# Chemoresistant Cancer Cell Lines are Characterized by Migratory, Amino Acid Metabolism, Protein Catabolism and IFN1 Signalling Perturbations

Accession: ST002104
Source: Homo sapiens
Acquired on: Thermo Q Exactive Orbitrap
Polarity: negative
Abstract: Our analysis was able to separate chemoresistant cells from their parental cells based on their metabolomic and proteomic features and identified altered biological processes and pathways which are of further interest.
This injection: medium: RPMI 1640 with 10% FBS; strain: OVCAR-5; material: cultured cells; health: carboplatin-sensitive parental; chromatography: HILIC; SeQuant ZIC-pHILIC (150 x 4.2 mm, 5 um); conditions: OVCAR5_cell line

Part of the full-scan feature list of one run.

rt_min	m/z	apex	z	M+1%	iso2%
7.43	234.7611	7.2e6	-	-	-
7.45	232.7635	1.0e7	-	-	-
7.45	230.7659	5.7e6	-	-	-
7.45	214.7976	3.4e6	-	-	-
7.83	613.3880	3.3e6	-	-	-
7.86	381.6991	8.1e6	-	-	-
7.86	96.9354	2.9e6	-	-	-
7.98	385.6951	1.4e7	-	-	-
8.10	194.8682	3.2e6	-	-	-
8.45	178.0507	1.7e7	1	10	-
8.56	218.1030	2.5e7	1	10	35
8.62	132.0123	3.3e6	1	6	-
8.66	307.1117	5.7e7	1	17	4
8.66	351.1014	1.9e7	1	19	5
8.66	229.1337	5.6e6	1	16	-
8.68	228.1265	2.7e7	-	-	-
8.89	96.9354	2.9e6	-	-	-
8.92	292.7667	3.2e7	-	-	-
8.92	185.8680	7.7e6	-	-	-
9.01	130.0507	3.7e6	1	7	-
9.03	298.7603	8.9e6	-	-	-
9.06	96.9354	3.4e6	-	-	-
9.10	96.9354	3.2e6	-	-	-
9.12	187.8662	6.8e6	-	-	-
9.22	89.0242	3.8e6	-	-	-
9.24	294.7645	5.3e7	-	-	-
9.24	296.7624	3.2e7	-	-	-
9.24	371.2180	2.9e6	1	22	-
9.42	89.0242	3.1e7	-	-	-
9.42	181.0504	6.0e6	-	-	-
9.45	205.8319	7.4e7	-	-	-
9.45	203.8341	6.1e7	-	-	-
9.47	212.7999	3.2e6	-	-	-
9.50	207.8297	2.8e7	-	-	-
9.50	214.7976	4.6e6	-	-	-
9.53	209.8274	3.9e6	-	-	-
9.60	89.0242	9.1e7	-	-	-
9.65	164.0714	1.3e7	1	9	-
9.65	160.0612	3.0e6	-	-	-
9.74	89.0242	1.7e8	-	-	-
9.97	91.0290	3.2e6	-	-	-
10.04	275.8551	4.6e6	-	-	-
10.04	329.9101	3.7e6	-	-	-
10.04	89.0333	3.1e6	-	-	-
10.06	89.0184	4.6e6	-	-	-
10.06	89.0317	3.3e6	-	-	-
10.07	89.0148	4.2e6	-	-	-
10.07	177.9568	4.1e6	-	-	-
10.09	187.0416	1.0e8	1	6	1
10.09	186.0453	2.6e7	-	-	-
10.09	179.0558	1.1e7	1	8	-
10.09	277.8530	5.5e6	-	-	-
10.09	331.9083	3.3e6	-	-	-
10.10	89.0242	5.5e8	1	4	1
10.18	189.0573	5.1e6	1	8	-
10.21	90.0276	9.6e6	-	-	-
10.24	130.0871	5.3e7	-	-	-
10.27	137.1042	4.6e6	-	-	-
10.27	580.3706	3.4e6	1	39	-
10.28	131.0903	3.5e6	-	-	-
10.34	128.0507	8.5e6	-	-	-
10.37	128.0199	7.1e6	-	-	-
10.37	405.7963	5.3e6	-	-	-
10.42	128.0351	1.2e9	1	6	1
10.42	257.0775	6.7e7	1	11	-
10.42	225.9334	3.5e7	1	6	75
10.42	318.9991	3.4e7	1	12	46
10.42	316.8638	7.9e6	-	-	-
10.42	407.7943	3.1e6	-	-	-
10.44	314.8660	7.5e6	-	-	-
10.44	403.7982	3.4e6	-	-	-
10.45	128.0271	9.0e6	-	-	-
10.47	129.0325	4.2e6	-	-	-
10.48	128.0429	7.5e6	-	-	-
10.48	279.0593	7.1e6	-	-	-
10.48	229.9285	5.3e6	-	-	-
10.48	327.8269	2.9e6	-	-	-
10.50	128.0174	3.3e6	-	-	-
10.53	325.8293	5.7e6	-	-	-
10.53	323.8316	4.0e6	-	-	-
10.78	130.0871	6.2e7	1	7	-
10.80	89.0242	4.0e7	-	-	-
10.80	236.7586	4.5e6	-	-	-
10.80	451.3280	4.0e6	-	-	-
10.81	225.1605	4.6e6	-	-	-
10.81	513.3284	3.6e6	-	-	-
10.89	146.0457	4.2e7	1	6	1
10.89	243.9440	5.4e6	-	-	-
10.89	245.9417	4.1e6	-	-	-
10.90	89.0242	3.0e7	-	-	-
11.07	89.0242	2.8e7	-	-	-
11.12	148.0435	7.3e6	1	7	4
11.22	89.0242	2.6e7	-	-	-
11.27	166.0540	5.6e6	-	-	-
11.39	216.1132	3.2e6	-	-	-
11.56	257.7849	4.2e6	-	-	-
11.57	269.9677	5.1e6	-	-	-
11.57	261.7801	3.5e6	-	-	-
11.57	145.0279	3.4e6	-	-	-
11.60	188.9036	4.1e6	-	-	-
11.62	259.7825	6.0e6	-	-	-
11.63	186.9054	9.6e6	-	-	-
11.63	159.8864	9.4e6	-	-	-
11.63	161.8842	7.0e6	-	-	-
11.63	249.8927	2.9e6	-	-	-
11.71	145.0311	4.9e6	-	-	-
11.72	145.0723	5.5e6	-	-	-
11.74	101.0605	1.1e7	-	-	-
11.75	514.3237	6.0e6	-	-	-
11.81	331.8812	4.9e6	1	9	-
11.86	145.0408	8.6e6	-	-	-
11.89	145.0595	9.3e6	-	-	-
11.90	145.0658	6.2e6	-	-	-
11.90	145.0252	3.2e6	-	-	-
11.92	353.0297	4.8e6	1	17	42
11.93	145.0503	1.4e9	1	7	1
11.93	101.0605	1.4e7	-	-	-
11.96	145.0346	5.1e6	-	-	-
11.96	342.8446	3.4e6	-	-	-
11.96	422.8117	3.1e6	-	-	-
11.98	145.0694	7.4e6	-	-	-
11.98	333.8790	5.0e6	1	12	-
12.00	242.9486	1.7e7	1	8	67
12.00	330.6618	3.0e6	-	-	-
12.09	332.6593	3.4e6	-	-	-
12.15	116.0715	9.3e6	1	7	-
12.16	212.7999	3.0e6	-	-	-
12.18	214.7975	4.3e6	-	-	-
12.21	89.0242	1.7e7	-	-	-
12.34	513.3282	3.3e6	-	-	-
12.36	451.3280	3.4e6	1	32	8
12.40	89.0242	1.6e7	-	-	-
12.42	114.0558	4.4e7	1	6	-
12.45	214.8322	8.3e6	-	-	-
12.46	147.0543	7.1e6	-	-	-
12.48	242.9486	1.3e7	1	8	83
12.48	145.0698	4.9e6	1	8	-
12.48	145.0347	4.9e6	-	-	-
12.48	145.0276	3.0e6	-	-	-
12.49	101.0605	7.6e6	1	7	-
12.51	145.0503	8.4e8	1	7	-
12.52	89.0242	1.6e7	-	-	-
12.55	145.0658	4.9e6	-	-	-
12.58	232.7635	3.2e7	-	-	-
12.58	230.7659	1.7e7	-	-	-
12.58	236.7586	8.9e6	-	-	-
12.63	332.6594	3.3e6	-	-	-
12.66	100.9853	4.8e6	-	-	-
12.68	234.7610	2.4e7	-	-	-
12.68	214.7976	4.6e6	-	-	-
12.68	212.7999	3.7e6	-	-	-
12.68	330.6618	3.2e6	-	-	-
12.77	135.0297	6.6e6	1	5	-
12.84	100.9854	7.6e6	-	-	-
12.84	202.0483	3.3e6	1	10	-
12.86	180.0663	1.8e7	1	10	1
12.86	151.0609	4.4e6	1	8	-
13.04	114.9015	1.7e7	-	-	-
13.04	89.0242	1.2e7	-	-	-
13.05	116.8992	1.3e7	-	-	-
13.07	118.8967	2.9e6	-	-	-
13.08	100.9854	1.4e7	-	-	-
13.10	89.0242	1.1e7	-	-	-
13.19	89.0242	1.2e7	-	-	-
13.22	100.9853	1.8e7	-	-	-
13.25	135.0296	1.6e7	1	5	-
13.27	664.1162	3.2e6	1	29	10
13.33	100.9853	2.2e7	-	-	-
13.43	100.9854	2.5e7	-	-	-
13.52	179.0558	5.7e6	1	8	-
13.59	100.9854	2.9e7	-	-	-
13.59	89.0242	1.1e7	-	-	-
13.62	684.0824	3.4e6	1	30	-
13.63	662.1006	6.9e6	1	27	-
13.77	100.9853	3.7e7	-	-	-
13.80	318.0953	1.2e7	1	13	3
13.81	171.0061	3.9e6	-	-	-
13.83	181.0714	1.3e7	1	7	-
13.84	100.9853	4.0e7	-	-	-
13.92	100.9853	4.3e7	-	-	-
14.15	89.0242	6.2e6	-	-	-
14.15	314.8996	3.2e6	-	-	-
14.16	195.0507	4.6e6	1	7	-
14.16	348.3869	3.2e6	-	-	-
14.18	145.9833	4.5e6	-	-	-
14.19	100.9854	5.2e7	-	-	-
14.19	559.8129	3.0e6	-	-	-
14.21	367.8810	2.3e7	1	6	-
14.21	484.8493	1.4e7	-	-	-
14.21	378.8852	1.2e7	-	-	-
14.21	356.9034	1.0e7	-	-	-
14.22	294.9030	7.8e7	1	4	2
14.22	144.9752	3.9e7	1	2	-
14.22	184.9676	3.5e7	1	3	-
14.22	166.9571	3.4e7	-	-	-
14.22	347.8852	3.1e7	-	-	-
14.22	272.9213	1.7e7	-	-	-
14.22	401.8702	4.2e6	-	-	-
14.22	336.8952	4.0e6	1	7	-
14.22	250.9393	3.3e6	-	-	-
